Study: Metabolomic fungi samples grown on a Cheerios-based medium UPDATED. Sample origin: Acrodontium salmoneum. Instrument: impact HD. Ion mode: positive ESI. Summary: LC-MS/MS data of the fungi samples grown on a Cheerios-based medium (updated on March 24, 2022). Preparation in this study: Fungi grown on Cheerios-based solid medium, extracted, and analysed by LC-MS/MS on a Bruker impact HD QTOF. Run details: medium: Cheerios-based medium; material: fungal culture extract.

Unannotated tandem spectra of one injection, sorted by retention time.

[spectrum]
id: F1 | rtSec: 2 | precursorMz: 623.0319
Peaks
623.033:100 / 540.006:72 / 477.988:23 / 475.994:23 / 558.016:21
393.969:14 / 455.988:11 / 413.975:11 / 415.972:10 / 331.949:10
541.009:7 / 290.929:7 / 602.028:6 / 289.942:6

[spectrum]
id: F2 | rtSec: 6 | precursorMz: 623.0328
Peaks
623.031:100 / 540.006:87 / 558.021:27 / 477.986:22 / 415.972:18
393.968:16 / 455.987:12 / 475.993:12 / 541.009:11 / 413.974:6
395.966:6 / 269.936:4 / 478.996:4 / 602.017:4

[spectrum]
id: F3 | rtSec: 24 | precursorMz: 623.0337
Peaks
623.032:100 / 540.004:69 / 477.990:27 / 558.015:21 / 475.995:17
393.971:17 / 455.987:14 / 413.977:14 / 541.005:12 / 415.967:11
289.943:10 / 331.954:7 / 351.960:6 / 352.939:5

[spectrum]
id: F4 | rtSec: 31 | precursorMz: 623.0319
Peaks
623.032:100 / 540.006:75 / 477.990:23 / 558.013:21 / 393.970:15
415.979:14 / 541.004:11 / 475.993:11 / 413.973:10 / 455.982:9
331.953:9 / 287.948:8 / 353.950:7 / 351.959:7

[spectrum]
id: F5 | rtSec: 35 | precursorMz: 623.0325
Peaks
540.005:100 / 623.032:95 / 558.014:43 / 477.989:34 / 475.993:24
393.969:21 / 455.988:19 / 331.954:14 / 415.972:14 / 541.009:14
413.979:13 / 353.954:8 / 351.959:7 / 411.983:7

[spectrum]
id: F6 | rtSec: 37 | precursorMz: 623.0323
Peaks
623.032:100 / 540.007:80 / 477.988:36 / 558.016:22 / 393.972:16
475.992:15 / 413.979:15 / 455.986:15 / 415.965:13 / 541.006:13
331.951:12 / 351.957:10 / 329.960:7 / 309.951:5

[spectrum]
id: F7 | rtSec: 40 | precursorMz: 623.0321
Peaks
623.031:100 / 540.005:82 / 477.992:27 / 475.993:21 / 558.017:21
455.990:16 / 393.967:14 / 415.970:12 / 413.976:9 / 541.002:7
351.959:7 / 395.966:6 / 331.951:6 / 125.990:6

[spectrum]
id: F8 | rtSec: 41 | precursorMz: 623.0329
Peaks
623.032:100 / 540.005:69 / 477.990:28 / 558.016:24 / 475.994:15
393.969:14 / 415.969:11 / 541.004:10 / 455.984:8 / 413.978:8
331.957:7 / 351.964:7 / 395.963:6 / 290.929:5

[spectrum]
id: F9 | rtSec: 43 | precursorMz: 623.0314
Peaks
623.033:100 / 540.006:74 / 558.017:32 / 477.989:30 / 393.972:24
455.987:18 / 475.996:14 / 415.975:12 / 331.956:8 / 351.961:7
559.020:7 / 413.978:7 / 353.949:6 / 289.946:6

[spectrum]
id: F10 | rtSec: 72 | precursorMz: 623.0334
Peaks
623.031:100 / 540.006:85 / 558.021:31 / 477.988:26 / 475.994:21
455.987:20 / 393.971:18 / 413.978:17 / 415.970:12 / 331.953:11
541.007:8 / 457.992:7 / 351.956:6 / 309.951:6

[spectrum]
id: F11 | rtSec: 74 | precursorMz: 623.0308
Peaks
623.032:100 / 540.006:93 / 558.020:33 / 477.989:29 / 475.990:21
455.989:20 / 393.970:14 / 415.969:14 / 413.978:11 / 541.008:10
351.961:10 / 457.986:9 / 395.962:5 / 433.984:5

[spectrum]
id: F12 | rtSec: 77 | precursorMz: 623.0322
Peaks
623.030:100 / 540.006:90 / 477.989:43 / 558.016:28 / 475.998:20
393.968:18 / 455.984:14 / 331.956:13 / 415.969:11 / 541.009:10
413.980:8 / 391.979:6 / 289.944:6 / 247.940:6

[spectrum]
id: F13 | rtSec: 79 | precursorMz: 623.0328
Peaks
623.031:100 / 540.004:81 / 477.988:29 / 558.018:25 / 475.998:17
393.968:16 / 455.986:14 / 541.010:9 / 413.983:9 / 415.972:8
331.955:7 / 289.947:5 / 333.949:5 / 351.961:4

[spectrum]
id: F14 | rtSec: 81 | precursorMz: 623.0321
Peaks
623.032:100 / 540.005:88 / 477.989:31 / 558.016:24 / 455.986:24
393.969:19 / 475.990:18 / 413.974:17 / 415.974:12 / 541.008:9
351.956:8 / 395.966:7 / 331.955:7 / 457.984:7

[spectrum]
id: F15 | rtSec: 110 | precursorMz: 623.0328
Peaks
623.031:100 / 540.006:75 / 558.016:33 / 477.988:31 / 475.994:22
455.986:21 / 393.970:17 / 415.976:14 / 413.980:10 / 331.956:9
289.941:7 / 541.009:6 / 351.959:6 / 395.969:6

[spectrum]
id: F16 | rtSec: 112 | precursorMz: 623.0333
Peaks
623.035:100 / 540.007:86 / 477.988:48 / 558.015:34 / 475.995:25
393.969:19 / 455.988:18 / 413.980:13 / 415.980:10 / 351.959:10
331.950:10 / 541.008:9 / 329.959:9 / 289.945:7

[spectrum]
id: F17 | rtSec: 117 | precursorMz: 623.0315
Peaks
623.031:100 / 540.005:83 / 558.018:30 / 477.990:26 / 475.990:22
455.987:19 / 393.973:19 / 413.976:14 / 415.972:11 / 541.007:11
331.955:8 / 457.985:6 / 309.948:6 / 351.960:5

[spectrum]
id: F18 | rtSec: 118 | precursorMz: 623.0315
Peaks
623.033:100 / 540.007:76 / 558.017:26 / 393.971:25 / 477.989:23
475.991:19 / 415.976:13 / 541.009:12 / 413.982:9 / 331.955:9
455.992:9 / 353.954:7 / 457.977:6 / 351.963:5

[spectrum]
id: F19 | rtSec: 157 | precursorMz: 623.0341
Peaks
623.032:100 / 540.009:76 / 558.018:22 / 393.970:19 / 477.989:18
475.989:16 / 415.974:14 / 455.985:12 / 351.962:11 / 541.008:9
331.957:8 / 413.975:8 / 457.987:6 / 329.962:4

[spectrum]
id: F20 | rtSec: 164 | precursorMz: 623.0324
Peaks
623.033:100 / 540.004:66 / 477.988:25 / 558.015:19 / 393.969:12
475.996:12 / 455.987:12 / 413.976:10 / 540.999:7 / 289.942:7
248.980:6 / 331.955:6 / 415.969:5 / 287.944:5

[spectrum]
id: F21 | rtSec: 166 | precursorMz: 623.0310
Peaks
623.033:100 / 540.005:94 / 558.016:29 / 477.986:23 / 393.969:17
413.974:15 / 475.992:13 / 455.987:12 / 331.951:9 / 541.005:8
415.972:8 / 337.105:7 / 457.987:7 / 353.952:6

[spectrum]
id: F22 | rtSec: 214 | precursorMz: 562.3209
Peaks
473.273:100 / 429.284:43 / 562.323:38 / 474.278:27 / 364.186:21
389.216:14 / 430.288:11 / 264.133:6 / 318.181:6 / 365.189:5
359.207:5

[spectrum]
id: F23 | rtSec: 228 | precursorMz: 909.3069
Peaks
320.079:100 / 321.084:38 / 339.097:28 / 337.083:28 / 292.089:25
303.074:22 / 302.069:19 / 319.069:17 / 385.088:14 / 181.047:14
338.093:12 / 180.038:11 / 351.047:10 / 565.125:10

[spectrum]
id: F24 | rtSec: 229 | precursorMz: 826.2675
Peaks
337.082:100 / 319.072:91 / 291.077:38 / 320.076:27 / 216.053:27
338.086:21 / 385.083:10 / 292.080:9 / 309.087:9 / 281.056:8
160.038:7 / 367.074:7 / 321.083:6 / 333.034:5

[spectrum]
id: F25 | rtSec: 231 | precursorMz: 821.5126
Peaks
451.292:100 / 452.294:26 / 324.193:20 / 100.112:17 / 439.293:17
296.197:13 / 72.081:6 / 337.081:5 / 325.196:5 / 453.296:4

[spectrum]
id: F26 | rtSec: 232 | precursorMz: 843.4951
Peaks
843.497:100 / 734.444:15 / 607.348:9 / 728.428:9 / 716.432:6
729.431:5 / 361.079:5 / 575.210:4 / 735.445:4 / 237.110:4
608.351:4 / 717.432:4 / 123.045:3 / 619.331:3

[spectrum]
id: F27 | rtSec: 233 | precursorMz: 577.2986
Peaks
441.247:100 / 577.298:25 / 442.248:21 / 285.130:17 / 123.082:7
137.059:6 / 443.253:5 / 309.161:4 / 309.130:4 / 171.059:4

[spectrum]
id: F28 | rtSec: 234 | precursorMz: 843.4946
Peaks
843.498:100 / 734.443:54 / 607.338:28 / 716.433:28 / 735.442:25
123.041:11 / 728.424:9 / 736.458:8 / 137.056:8 / 411.202:7
209.078:7 / 608.348:6 / 267.120:6 / 717.444:5

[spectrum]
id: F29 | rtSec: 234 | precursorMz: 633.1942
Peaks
319.072:100 / 337.083:50 / 291.076:44 / 320.076:32 / 216.053:29
309.087:19 / 161.023:18 / 160.040:16 / 132.044:16 / 302.069:11
292.080:11 / 281.056:8 / 338.083:8 / 178.051:6

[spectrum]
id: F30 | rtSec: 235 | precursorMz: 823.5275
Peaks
439.292:100 / 213.123:35 / 451.291:26 / 440.295:26 / 100.112:22
312.191:21 / 452.295:8 / 296.196:6 / 185.130:6 / 319.071:6
324.190:5 / 284.199:4

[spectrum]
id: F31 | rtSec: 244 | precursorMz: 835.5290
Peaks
451.292:100 / 452.296:27 / 324.192:19 / 296.197:16 / 100.112:14
453.298:4

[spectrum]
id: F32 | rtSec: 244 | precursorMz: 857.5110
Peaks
857.511:100 / 746.443:61 / 619.342:28 / 728.433:25 / 747.448:23
729.437:11 / 620.346:10 / 748.448:6

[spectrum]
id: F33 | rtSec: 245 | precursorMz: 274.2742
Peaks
274.275:100 / 256.262:12 / 107.082:12 / 102.092:11 / 88.076:10
169.084:9 / 106.086:9 / 121.103:9 / 230.249:8 / 70.064:6
271.039:6 / 120.925:6 / 123.120:6 / 109.065:6

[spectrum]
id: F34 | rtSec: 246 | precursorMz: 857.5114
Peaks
857.511:100 / 746.442:55 / 728.432:28 / 619.343:26 / 747.446:23
729.436:10 / 620.347:9 / 748.448:6 / 451.292:3 / 452.294:2
730.439:2

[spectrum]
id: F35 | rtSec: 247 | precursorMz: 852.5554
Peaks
451.293:100 / 746.443:85 / 728.432:42 / 619.342:37 / 452.294:25
324.191:15 / 100.112:14 / 296.197:13 / 747.445:7 / 453.296:5

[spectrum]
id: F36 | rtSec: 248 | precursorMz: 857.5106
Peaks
857.510:100 / 746.443:61 / 728.432:30 / 619.342:28 / 747.446:27
729.436:11 / 620.346:9 / 748.451:5 / 451.293:4 / 730.441:3

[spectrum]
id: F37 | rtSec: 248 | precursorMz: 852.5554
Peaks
451.292:100 / 746.443:89 / 728.433:54 / 619.344:37 / 452.296:34
100.112:20 / 324.192:15 / 296.196:15 / 256.168:9 / 838.519:6
747.443:6 / 729.436:6 / 325.197:6 / 471.264:6

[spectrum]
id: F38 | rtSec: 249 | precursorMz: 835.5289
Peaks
451.292:100 / 452.294:27 / 100.111:23 / 324.193:23 / 296.198:21
72.081:6 / 453.295:4

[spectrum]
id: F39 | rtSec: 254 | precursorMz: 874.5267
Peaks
874.527:100 / 812.493:44 / 813.493:17 / 237.112:9 / 123.041:9
123.080:8 / 443.224:8 / 197.080:7 / 137.055:7 / 209.076:7
499.249:7 / 139.082:6 / 872.517:6 / 439.194:5

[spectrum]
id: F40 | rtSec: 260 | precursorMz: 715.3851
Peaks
369.186:100 / 123.041:40 / 370.193:24 / 209.079:23 / 137.058:20
237.111:20 / 367.174:20 / 181.083:18 / 267.125:17 / 193.085:17
179.068:15 / 255.122:12 / 311.150:12 / 223.093:11

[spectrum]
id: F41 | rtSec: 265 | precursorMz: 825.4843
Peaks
825.485:100 / 797.488:1 / 421.231:1 / 742.447:1 / 421.730:1
398.242:1

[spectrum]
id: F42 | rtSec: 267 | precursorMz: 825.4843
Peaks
825.484:100 / 318.301:24 / 137.057:9 / 319.298:5 / 398.247:5
181.081:5 / 237.114:5 / 300.287:4 / 123.040:4 / 320.070:3
223.099:3 / 797.476:3 / 351.184:3 / 255.117:3

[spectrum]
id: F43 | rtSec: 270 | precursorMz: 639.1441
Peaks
575.199:100 / 361.080:90 / 237.109:50 / 576.203:32 / 362.082:26
343.070:19 / 321.087:13 / 396.142:9 / 238.114:7 / 379.091:6
125.021:6 / 557.198:6 / 303.076:5 / 463.113:5

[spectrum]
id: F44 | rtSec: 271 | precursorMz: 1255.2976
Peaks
575.199:100 / 639.143:34 / 576.203:31 / 361.081:14 / 640.148:13
237.109:11 / 577.209:6 / 641.144:4

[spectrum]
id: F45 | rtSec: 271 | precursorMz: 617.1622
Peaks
321.087:100 / 293.092:27 / 322.090:19 / 338.089:18 / 303.076:15
339.097:15 / 132.044:14 / 320.080:11 / 294.279:10 / 179.106:7
160.040:6 / 403.043:5 / 123.043:5 / 292.083:4

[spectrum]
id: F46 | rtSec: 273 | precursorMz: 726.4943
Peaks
294.279:100 / 437.196:26 / 295.284:23 / 312.289:10 / 438.201:7
259.241:6 / 119.084:6 / 181.084:5 / 255.120:5 / 123.041:5
86.060:4 / 439.202:4

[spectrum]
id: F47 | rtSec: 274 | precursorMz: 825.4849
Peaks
825.485:100 / 421.230:1 / 797.492:1 / 618.359:1

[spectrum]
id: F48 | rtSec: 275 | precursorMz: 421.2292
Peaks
208.133:100 / 317.666:41 / 421.230:36 / 209.137:17 / 318.170:8
235.132:6 / 84.083:5 / 100.110:5 / 111.081:5 / 311.132:5
318.668:4 / 221.115:4 / 139.076:4

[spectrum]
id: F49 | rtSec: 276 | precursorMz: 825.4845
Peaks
825.484:100 / 797.493:1 / 421.228:1 / 631.388:1 / 504.279:1

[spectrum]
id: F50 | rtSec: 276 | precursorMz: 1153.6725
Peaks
825.483:100 / 826.486:48 / 827.491:14

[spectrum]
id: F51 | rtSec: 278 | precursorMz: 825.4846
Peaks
825.488:100 / 123.042:11 / 181.083:8 / 209.076:6 / 253.104:5
164.080:5 / 481.219:4 / 137.057:4 / 111.078:4 / 339.132:4
823.412:4 / 284.113:4 / 483.246:4 / 195.100:4

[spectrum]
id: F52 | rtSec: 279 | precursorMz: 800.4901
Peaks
800.490:100 / 645.397:1 / 772.495:1 / 369.252:1 / 256.166:1
518.295:1 / 435.260:1

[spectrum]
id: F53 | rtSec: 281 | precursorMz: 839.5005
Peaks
839.501:100 / 428.238:4 / 428.740:2 / 208.133:1 / 819.526:1
811.507:1 / 429.240:1 / 256.166:1 / 324.675:1 / 632.373:1

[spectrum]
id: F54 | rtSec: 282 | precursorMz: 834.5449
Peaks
817.519:100 / 256.166:75 / 428.238:59 / 818.523:47 / 562.361:44
690.419:31 / 100.112:28 / 428.740:27 / 383.267:24 / 435.261:18
563.363:16 / 819.527:14 / 691.422:13 / 257.169:11

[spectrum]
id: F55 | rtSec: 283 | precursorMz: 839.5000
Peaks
839.501:100 / 428.238:3 / 428.739:2 / 208.133:1 / 811.505:1
819.523:1 / 632.375:1 / 429.241:1

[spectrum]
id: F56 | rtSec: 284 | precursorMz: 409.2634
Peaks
100.112:100 / 308.198:74 / 256.165:28 / 407.266:26 / 336.192:18
309.200:16 / 84.081:14 / 157.132:8 / 185.130:6 / 335.208:6
101.116:5 / 129.064:4 / 197.129:4

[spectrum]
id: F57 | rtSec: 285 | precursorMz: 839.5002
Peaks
839.500:100 / 811.504:1 / 428.236:1

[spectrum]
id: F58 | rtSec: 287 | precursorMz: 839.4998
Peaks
839.500:100 / 811.504:1

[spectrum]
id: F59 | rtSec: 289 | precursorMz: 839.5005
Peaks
839.500:100 / 527.221:2 / 811.506:1 / 137.056:1 / 123.040:1
255.119:1 / 181.084:1 / 197.078:1 / 193.083:1 / 251.122:1
632.371:1 / 123.080:1 / 253.106:1 / 509.237:1

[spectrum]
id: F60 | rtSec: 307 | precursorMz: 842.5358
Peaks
842.536:100 / 645.395:1 / 518.293:1 / 814.544:1 / 604.371:1
